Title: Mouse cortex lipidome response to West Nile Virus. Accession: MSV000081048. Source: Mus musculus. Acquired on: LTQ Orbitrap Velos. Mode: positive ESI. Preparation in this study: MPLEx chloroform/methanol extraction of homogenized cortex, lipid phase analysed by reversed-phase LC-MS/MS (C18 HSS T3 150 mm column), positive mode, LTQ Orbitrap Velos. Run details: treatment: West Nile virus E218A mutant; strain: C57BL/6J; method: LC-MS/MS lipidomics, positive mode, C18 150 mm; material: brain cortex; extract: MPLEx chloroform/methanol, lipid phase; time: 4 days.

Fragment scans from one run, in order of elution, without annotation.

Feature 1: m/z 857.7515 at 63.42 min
peak_mz	Relative
104.992	7
109.949	4
184.073	100
185.077	11
207.997	17
237.843	5
295.309	6
345.951	4
355.012	4
412.744	4
532.000	4
651.518	6
673.516	6

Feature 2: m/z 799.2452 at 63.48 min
peak_mz	Relative
264.226	28
265.255	51
266.294	36
267.305	10
604.691	3
606.633	3
615.803	20
616.687	87
617.779	66
618.651	100
619.457	13
620.677	10
633.676	17
634.623	21
635.642	31
636.804	38
755.608	4
780.825	8

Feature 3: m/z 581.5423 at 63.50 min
peak_mz	Relative
201.214	12
325.302	14
437.301	6
502.144	4
509.801	10
525.216	100
545.661	8
551.461	6
564.490	20
575.975	8

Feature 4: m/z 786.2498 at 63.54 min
peak_mz	Relative
183.980	100
407.414	22
484.459	24
504.383	35
512.217	35
530.415	25
603.754	38
606.833	41
621.722	15
623.863	83
628.569	60
667.964	10
688.546	62
714.749	16
743.339	28
766.557	36
768.854	31

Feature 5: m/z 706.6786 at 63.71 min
peak_mz	Relative
100.061	3
106.874	4
160.801	3
184.073	100
217.946	3
251.051	3
251.060	3
264.267	12
327.073	9
651.577	4

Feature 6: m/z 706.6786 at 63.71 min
peak_mz	Relative
184.239	10
449.016	10
453.332	2
479.351	7
542.378	9
579.535	23
580.466	100
581.468	7
619.692	6
671.617	8
688.853	3

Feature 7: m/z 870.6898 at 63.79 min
peak_mz	Relative
184.000	100
510.523	1
590.624	1
597.597	1
606.741	2
608.417	1
685.737	1
729.668	2
738.719	1
743.704	1
756.785	1
811.563	3
822.935	1
834.555	1
851.907	3
852.794	2

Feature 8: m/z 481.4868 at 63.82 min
peak_mz	Relative
111.119	1
139.149	1
153.086	1
181.232	1
191.151	1
196.253	1
199.238	1
210.239	2
220.253	1
224.233	1
270.227	1
280.339	2
294.344	1
390.470	3
406.458	17
407.468	13
426.493	100
427.481	86

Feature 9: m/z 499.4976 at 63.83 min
peak_mz	Relative
201.253	9
283.701	25
330.138	14
349.328	12
394.294	22
427.449	13
453.411	16
472.503	27
481.535	100
482.405	56
492.048	20
497.657	70

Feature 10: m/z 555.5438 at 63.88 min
peak_mz	Relative
231.265	17
234.293	12
240.159	4
267.232	15
291.311	12
311.376	10
335.371	26
353.104	8
374.093	23
392.955	22
425.419	28
446.728	5
447.401	18
495.376	49
500.487	23
519.549	15
537.638	100
553.211	12

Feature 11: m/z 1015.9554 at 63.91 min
peak_mz	Relative
389.302	57
402.027	30
409.172	44
428.224	87
429.330	80
629.214	79
630.578	80
631.647	45
636.578	34
707.636	56
708.649	89
751.627	35
757.952	39
928.231	28
979.710	47
997.424	100
998.063	41
998.742	48

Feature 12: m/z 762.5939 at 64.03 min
peak_mz	Relative
184.011	100
185.041	8
186.116	2
283.092	2
478.440	1
496.403	1
506.279	2
524.520	2
621.602	3
719.636	2
720.421	1
743.771	2
744.759	3

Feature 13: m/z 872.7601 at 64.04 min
peak_mz	Relative
125.000	3
184.073	100
185.076	18
186.077	6
274.969	1
284.294	2
634.648	12
652.658	2

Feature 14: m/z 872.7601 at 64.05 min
peak_mz	Relative
184.134	5
355.315	2
378.367	3
597.434	2
598.512	15
599.768	3
608.276	2
670.444	3
710.746	2
762.890	4
771.964	2
774.380	2
785.529	2
812.698	3
836.856	3
844.037	3
854.757	10
872.763	100

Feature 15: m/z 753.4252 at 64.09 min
peak_mz	Relative
265.244	2
339.998	18
361.381	40
379.328	100
380.325	9
450.363	2
571.614	3
591.759	2
655.607	2
656.700	2
694.616	20
695.486	14
710.569	3
711.696	5
722.914	2
735.519	9
736.411	48
737.557	7

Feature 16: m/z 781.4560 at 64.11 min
peak_mz	Relative
264.232	21
371.247	36
374.382	17
488.470	10
495.190	22
525.331	48
658.617	26
693.187	40
721.520	39
722.599	29
723.730	100
737.220	18
738.566	58
774.186	61

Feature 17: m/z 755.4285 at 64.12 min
peak_mz	Relative
223.178	9
263.234	7
340.135	9
342.133	34
361.331	25
379.405	100
380.413	66
573.559	12
614.907	13
639.880	7
695.586	19
696.668	15
697.653	36
711.813	7
736.897	8
737.843	30
738.523	81
739.135	14

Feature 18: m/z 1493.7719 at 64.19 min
peak_mz	Relative
311.237	3
337.307	2
597.532	22
623.596	22
823.539	4
845.583	2
853.614	4
869.521	2
871.501	95
872.523	6
873.555	4
879.567	4
895.482	10
896.743	8
897.568	100
921.552	2
945.532	6
1476.203	2

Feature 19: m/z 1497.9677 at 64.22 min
peak_mz	Relative
599.675	24
600.629	52
624.582	31
626.642	25
871.499	30
872.523	37
873.539	71
874.510	82
875.549	90
876.524	31
897.684	38
898.653	84
899.582	100
900.612	48
901.556	23
1376.192	22
1480.159	30
1481.172	31

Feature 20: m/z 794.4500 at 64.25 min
peak_mz	Relative
247.226	5
264.285	68
426.339	2
505.680	3
520.375	2
602.978	8
612.839	2
614.777	100
616.818	12
632.733	27
634.662	5
643.603	2
653.711	2
696.787	3
777.559	4

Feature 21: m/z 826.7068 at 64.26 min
peak_mz	Relative
184.035	8
407.280	11
542.778	14
603.793	7
628.759	12
646.031	17
646.785	8
648.799	6
655.854	7
663.540	15
664.777	54
696.627	9
703.669	9
766.622	10
767.716	100
783.616	14
790.939	6
808.841	47

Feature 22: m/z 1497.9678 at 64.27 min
peak_mz	Relative
599.595	18
600.556	23
623.505	17
624.574	28
625.695	15
626.675	12
848.626	14
871.646	20
872.629	32
873.536	64
874.614	67
875.582	31
897.512	65
898.656	100
899.605	70
900.578	34
901.553	12
1479.188	13

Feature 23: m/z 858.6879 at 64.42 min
peak_mz	Relative
183.996	100
207.980	13
402.262	2
480.130	1
504.456	2
594.537	4
651.595	19
673.558	94
674.566	2
691.681	3
717.803	2
760.647	12
771.520	47
772.520	1
799.693	2
815.639	5
839.818	2
840.809	2

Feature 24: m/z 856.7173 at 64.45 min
peak_mz	Relative
184.118	100
374.340	15
478.439	28
519.351	17
544.196	18
572.302	26
622.451	19
641.652	24
674.207	17
751.787	17
759.967	15
769.609	77
797.835	59
814.052	16
820.786	16
822.008	26
838.791	82
848.168	50

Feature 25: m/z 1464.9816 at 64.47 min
peak_mz	Relative
813.495	53
837.542	36
838.679	100
847.506	34
849.308	84
866.165	35
915.813	34
925.624	48
983.052	32
1159.654	38
1299.999	45
1342.333	42
1405.004	39
1420.812	54
1422.120	43
1445.316	43
1446.376	48
1447.182	47

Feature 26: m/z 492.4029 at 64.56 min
peak_mz	Relative
123.084	6
124.974	8
131.903	7
133.085	11
182.144	9
219.177	8
310.186	6
338.374	12
437.433	30
438.479	38
447.357	100
474.568	44
475.529	8
476.275	14

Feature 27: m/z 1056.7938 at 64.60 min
peak_mz	Relative
404.314	1
406.418	2
430.303	3
474.535	1
649.537	35
650.274	2
651.594	100
652.574	2
774.633	1
1039.001	1

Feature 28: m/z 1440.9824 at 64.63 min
peak_mz	Relative
688.748	60
692.605	100
708.621	36
773.724	38
786.663	36
790.377	52
797.967	63
834.622	33
842.335	32
1007.899	50
1051.899	35
1056.748	43
1283.990	35
1378.319	38
1381.412	37
1386.327	45
1398.267	46
1423.625	87

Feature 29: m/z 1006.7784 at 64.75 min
peak_mz	Relative
330.322	3
341.283	3
402.264	13
403.261	2
408.283	4
428.215	3
445.283	4
577.605	2
599.546	10
627.542	100
628.620	4
766.629	2
865.132	2
945.124	3
947.645	2
970.017	4
988.042	5
988.981	2

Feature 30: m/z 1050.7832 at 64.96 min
peak_mz	Relative
400.318	30
424.461	11
428.347	8
526.398	64
544.440	13
666.712	10
690.620	12
711.465	8
724.591	10
746.625	10
764.641	100
766.662	23
988.038	9
988.843	14
991.971	16
1006.218	17
1009.065	13
1033.025	32

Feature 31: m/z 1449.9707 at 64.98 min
peak_mz	Relative
574.587	33
577.368	17
598.519	15
602.583	23
847.626	45
848.460	76
849.534	76
850.711	39
851.664	37
853.566	16
872.694	21
873.654	48
874.511	100
875.465	31
876.603	85
877.498	58
898.491	15
1432.285	29

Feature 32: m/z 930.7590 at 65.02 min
peak_mz	Relative
548.748	13
631.293	10
651.582	9
696.544	28
744.710	9
784.607	14
789.613	37
832.600	24
859.626	24
868.583	31
894.061	31
900.864	6
911.974	21
913.007	100
913.660	6
928.917	9

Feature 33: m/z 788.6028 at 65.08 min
peak_mz	Relative
184.049	100
294.352	12
353.118	15
385.143	10
404.322	19
458.490	11
503.116	12
506.146	9
508.451	6
520.365	14
522.946	16
626.914	11
648.054	54
690.425	9
714.974	7
733.331	6
770.765	63
773.170	23

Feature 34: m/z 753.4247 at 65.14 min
peak_mz	Relative
339.985	9
361.297	42
362.370	12
364.247	55
365.296	15
379.381	57
389.319	14
392.331	100
393.310	32
611.656	7
655.710	9
694.522	35
707.658	16
708.633	7
709.687	10
734.641	26
735.637	30
736.522	25

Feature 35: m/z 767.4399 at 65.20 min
peak_mz	Relative
264.289	30
266.264	18
277.087	6
371.217	16
407.305	34
483.267	23
586.759	18
587.640	100
588.658	25
605.805	50
626.585	10
669.555	81
711.383	20
732.577	35
749.905	44
762.789	47

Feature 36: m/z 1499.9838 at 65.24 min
peak_mz	Relative
602.573	27
849.504	33
850.545	50
872.567	27
873.501	38
874.530	41
875.519	73
876.571	93
877.505	29
897.557	77
898.520	100
899.482	63
900.602	34
901.521	36
902.585	31
923.510	49
924.518	66
925.528	27

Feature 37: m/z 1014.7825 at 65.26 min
peak_mz	Relative
91.054	3
93.070	4
95.085	5
107.085	3
109.101	3
119.085	3
121.101	4
131.085	3
135.117	3
279.268	7
282.279	18
307.299	4
310.310	30
385.273	14
532.544	78
550.554	4
612.510	5
630.521	100

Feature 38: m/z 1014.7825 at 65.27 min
peak_mz	Relative
385.311	3
402.172	3
431.423	1
532.712	3
550.647	5
607.537	5
622.418	1
630.580	100
631.610	5
632.703	2
635.655	6
746.614	2
752.602	1
759.533	1
954.035	3
978.929	2
996.825	40
997.844	5

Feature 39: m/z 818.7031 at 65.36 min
peak_mz	Relative
184.014	63
339.400	44
449.253	40
482.364	85
516.494	44
565.263	54
566.492	77
567.476	97
582.522	31
602.546	37
619.587	100
633.349	60
720.576	32
773.039	65
775.836	36
782.926	41
800.755	79
809.454	92

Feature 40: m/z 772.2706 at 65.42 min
peak_mz	Relative
120.966	7
149.044	79
167.055	21
184.073	29
221.084	100
225.043	87
239.094	47
268.776	5
281.051	36
285.008	4
299.061	41
311.762	4
353.438	4
365.038	5
443.657	4
478.141	4
482.158	4
613.204	4

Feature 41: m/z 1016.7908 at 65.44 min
peak_mz	Relative
282.279	13
283.282	6
310.310	10
385.272	12
386.275	12
387.281	5
389.302	5
515.537	8
530.527	31
532.544	52
533.547	97
534.550	52
551.557	10
613.512	5
628.506	35
630.519	40
631.524	100
632.527	70

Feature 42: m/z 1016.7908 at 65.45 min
peak_mz	Relative
386.368	2
436.448	2
532.787	4
533.562	3
550.690	7
551.663	9
552.473	2
608.663	2
609.625	2
628.508	7
630.562	75
631.560	98
632.553	17
775.155	2
865.166	2
980.079	6
997.879	100
998.886	31

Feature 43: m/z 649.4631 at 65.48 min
peak_mz	Relative
339.292	5
347.302	5
348.208	6
363.336	6
385.306	4
386.288	11
387.269	8
441.356	25
442.372	100
443.355	92
592.520	14
593.511	48

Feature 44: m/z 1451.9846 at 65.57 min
peak_mz	Relative
550.697	16
577.632	16
579.667	14
602.768	32
825.694	13
848.624	13
849.641	66
850.543	100
852.633	19
854.646	25
874.763	30
875.631	76
876.605	46
877.607	48
878.456	20
880.201	17
900.639	18
1434.370	22

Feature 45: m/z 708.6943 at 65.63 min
peak_mz	Relative
90.942	2
109.102	2
109.883	1
117.981	2
170.973	1
184.072	3
185.077	2
210.102	2
264.268	4
392.438	1
406.225	2
434.235	2
439.201	8
495.264	82
551.328	100
607.389	45
663.456	5

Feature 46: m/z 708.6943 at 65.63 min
peak_mz	Relative
227.116	15
252.248	14
423.896	14
425.415	16
452.381	12
453.669	14
522.559	22
537.596	13
539.123	15
552.445	27
584.420	18
611.761	22
653.280	18
662.863	22
663.542	40
664.562	100
690.611	17
693.706	15

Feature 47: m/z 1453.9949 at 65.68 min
peak_mz	Relative
575.382	28
625.484	27
785.616	25
788.524	27
798.649	30
800.609	10
847.703	24
849.641	38
873.549	32
875.524	20
879.552	27
1065.311	15
1140.273	44
1379.468	17
1393.411	9
1419.322	11
1436.215	100
1444.580	19

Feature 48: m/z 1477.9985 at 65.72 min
peak_mz	Relative
576.650	31
601.568	35
602.667	39
849.692	31
850.633	48
851.639	100
872.612	31
873.581	72
874.561	47
875.603	68
876.611	97
877.509	46
878.556	36
879.646	44
899.618	40
900.623	54
901.653	77
902.560	66

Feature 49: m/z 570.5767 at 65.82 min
peak_mz	Relative
235.178	12
279.971	14
283.223	6
285.185	8
311.118	8
345.837	7
391.410	12
443.663	9
444.679	14
462.672	100
480.428	13
500.564	25
514.401	6
528.331	16
534.635	34
552.376	39
553.518	30
559.349	12

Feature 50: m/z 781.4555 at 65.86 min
peak_mz	Relative
264.307	52
426.467	33
573.869	5
590.176	71
601.690	100
602.495	29
623.566	29
683.731	17
725.875	20
738.865	58
746.066	31
749.495	27
763.817	44
764.727	19
768.891	19

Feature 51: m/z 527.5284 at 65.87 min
peak_mz	Relative
219.225	37
277.262	10
283.164	56
361.319	67
365.191	25
386.380	50
397.212	32
481.881	29
509.613	66
510.443	100

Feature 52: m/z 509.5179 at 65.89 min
peak_mz	Relative
252.204	1
322.382	1
416.454	1
417.456	4
434.529	6
435.491	17
437.502	3
453.479	4
454.500	33
455.489	100

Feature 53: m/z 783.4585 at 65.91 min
peak_mz	Relative
183.977	17
297.076	4
340.042	16
341.075	3
342.118	15
351.287	4
390.481	23
391.445	36
407.497	99
408.474	58
409.403	100
565.782	3
600.621	5
603.664	8
619.558	3
724.597	33
765.963	11
766.578	73

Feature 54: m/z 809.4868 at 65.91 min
peak_mz	Relative
283.071	24
544.432	27
592.370	34
624.523	12
629.809	63
647.650	54
667.341	26
711.616	22
749.726	100
766.181	48
791.730	16

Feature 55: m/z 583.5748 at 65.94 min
peak_mz	Relative
251.785	9
269.270	38
279.174	26
299.373	7
341.287	9
401.403	11
458.664	15
475.740	20
511.666	100
523.472	25
524.509	15
527.113	20
537.359	14
539.428	22
565.215	21

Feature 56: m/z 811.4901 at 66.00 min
peak_mz	Relative
184.045	74
185.060	14
619.743	5
626.692	4
628.663	9
630.746	17
631.671	100
633.692	9
648.816	13
649.705	28
713.520	41
748.713	3
751.650	14
752.673	47
768.668	13
775.776	4
793.846	17
794.794	7

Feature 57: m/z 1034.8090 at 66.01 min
peak_mz	Relative
310.128	2
341.267	4
369.406	2
428.667	2
452.720	2
511.658	2
552.586	2
627.658	100
655.770	4
694.239	2
721.647	2
766.650	2
777.778	4
850.681	4
922.821	2
938.243	3
981.499	3
1017.005	4

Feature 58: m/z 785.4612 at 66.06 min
peak_mz	Relative
207.883	10
340.082	16
391.396	78
408.087	20
409.453	24
410.246	9
547.340	14
580.689	16
602.644	13
603.531	28
697.660	13
705.534	46
725.595	100
726.644	31
727.411	30
742.486	8
767.771	69
768.702	52

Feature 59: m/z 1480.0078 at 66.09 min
peak_mz	Relative
575.525	11
576.611	11
602.908	38
603.650	31
604.594	34
851.905	18
852.649	21
874.583	14
875.433	21
876.070	18
876.763	72
877.729	100
878.580	44
879.596	18
881.693	13
903.649	24
904.682	20
1461.036	27

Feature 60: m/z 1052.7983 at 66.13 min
peak_mz	Relative
445.266	17
497.369	20
526.351	59
544.463	40
603.761	20
718.731	27
738.679	34
748.738	23
764.450	17
766.687	85
869.896	59
965.078	38
993.490	74
994.238	28
1009.854	39
1019.941	21
1034.922	100
1035.936	19

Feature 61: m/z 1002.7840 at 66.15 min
peak_mz	Relative
292.311	28
496.314	19
548.482	32
564.726	41
574.302	19
615.731	31
690.429	20
771.668	52
832.073	28
869.739	100
882.999	24
918.980	43
942.958	48
948.983	22
972.891	56
978.137	87
984.225	42
991.429	82

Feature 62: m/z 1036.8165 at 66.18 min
peak_mz	Relative
344.959	2
453.456	3
589.501	2
627.707	39
628.628	75
629.707	100
630.491	2
657.667	2
728.181	5
756.652	2
782.991	2
833.402	3
896.019	3
896.840	2
902.594	3
961.765	3
1000.083	3
1019.154	10

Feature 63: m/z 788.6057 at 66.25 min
peak_mz	Relative
184.009	100
296.283	2
369.374	4
392.257	39
404.350	4
420.308	14
422.208	2
476.673	2
524.417	2
534.778	2
536.552	2
603.685	5
647.732	4
651.603	3
716.847	2
729.533	2
758.632	2
770.806	36

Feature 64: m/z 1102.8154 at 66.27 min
peak_mz	Relative
468.417	21
470.539	9
476.262	8
496.412	9
498.306	15
499.305	14
550.504	21
568.412	9
639.771	10
713.314	12
792.706	89
919.960	12
964.109	14
1043.901	100
1046.830	38
1057.499	17
1067.319	10
1084.940	44

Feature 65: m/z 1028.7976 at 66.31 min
peak_mz	Relative
552.298	38
615.927	28
635.736	25
671.742	23
743.688	34
745.104	50
759.806	21
773.552	36
813.844	20
874.602	36
923.970	32
928.422	46
932.115	57
971.943	40
972.800	100
973.569	28
1010.030	47
1011.208	26

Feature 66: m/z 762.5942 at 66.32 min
peak_mz	Relative
184.007	100
185.064	11
186.109	2
378.348	1
478.403	1
496.461	2
506.465	1
524.483	2
578.639	1
690.802	2
704.466	2
719.600	2
743.962	2
744.686	3

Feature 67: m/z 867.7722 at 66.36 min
peak_mz	Relative
241.207	5
283.686	4
370.369	6
427.714	8
453.306	4
485.709	5
603.471	5
613.617	5
630.319	5
686.220	8
687.801	100
688.804	6
689.764	20
705.707	87
808.005	8
813.801	5
838.608	6
850.030	55

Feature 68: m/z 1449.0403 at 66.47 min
peak_mz	Relative
550.856	28
576.625	66
599.670	28
824.485	39
831.424	30
845.656	41
849.453	72
850.642	59
851.441	61
853.592	37
871.566	70
872.523	59
873.472	100
874.646	72
899.452	36
900.567	45
1024.041	40
1181.629	28

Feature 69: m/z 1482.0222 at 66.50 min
peak_mz	Relative
602.955	28
603.663	17
604.683	24
605.745	23
680.601	9
849.566	12
860.675	10
875.514	36
876.624	26
877.532	94
878.622	100
879.547	77
880.636	51
881.607	24
919.767	15
1419.151	15
1463.415	13
1464.324	24

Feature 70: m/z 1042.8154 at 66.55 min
peak_mz	Relative
91.054	2
93.070	2
95.086	2
105.070	2
107.085	2
109.101	1
119.085	2
121.101	2
131.085	1
307.300	3
310.310	19
385.273	14
392.292	2
542.565	3
560.576	82
578.586	4
640.541	5
658.553	100

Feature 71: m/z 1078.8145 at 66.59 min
peak_mz	Relative
428.456	27
492.292	100
935.270	32
1029.147	40
1036.180	60
1060.255	66
1061.090	31

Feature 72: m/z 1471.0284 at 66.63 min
peak_mz	Relative
597.609	37
624.584	23
846.541	23
849.468	79
850.750	41
856.795	39
871.635	60
872.894	100
874.537	55
875.698	24
895.629	28
896.561	36
900.575	39
1390.487	22
1415.090	43
1415.825	63
1452.482	31
1453.122	26

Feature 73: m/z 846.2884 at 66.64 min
peak_mz	Relative
125.000	2
149.045	49
167.055	14
184.073	71
207.033	3
209.011	4
221.084	100
225.042	73
227.022	6
239.094	47
281.051	27
295.103	27
299.061	35
313.113	5
355.068	10
369.123	9
477.353	4
773.671	3

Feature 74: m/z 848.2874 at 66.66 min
peak_mz	Relative
149.045	85
167.055	19
184.073	31
221.084	100
222.084	18
223.081	18
225.042	89
226.042	16
227.036	17
239.095	51
240.094	11
281.051	19
282.052	9
299.061	33
300.061	9
301.058	13
599.572	7
674.002	7
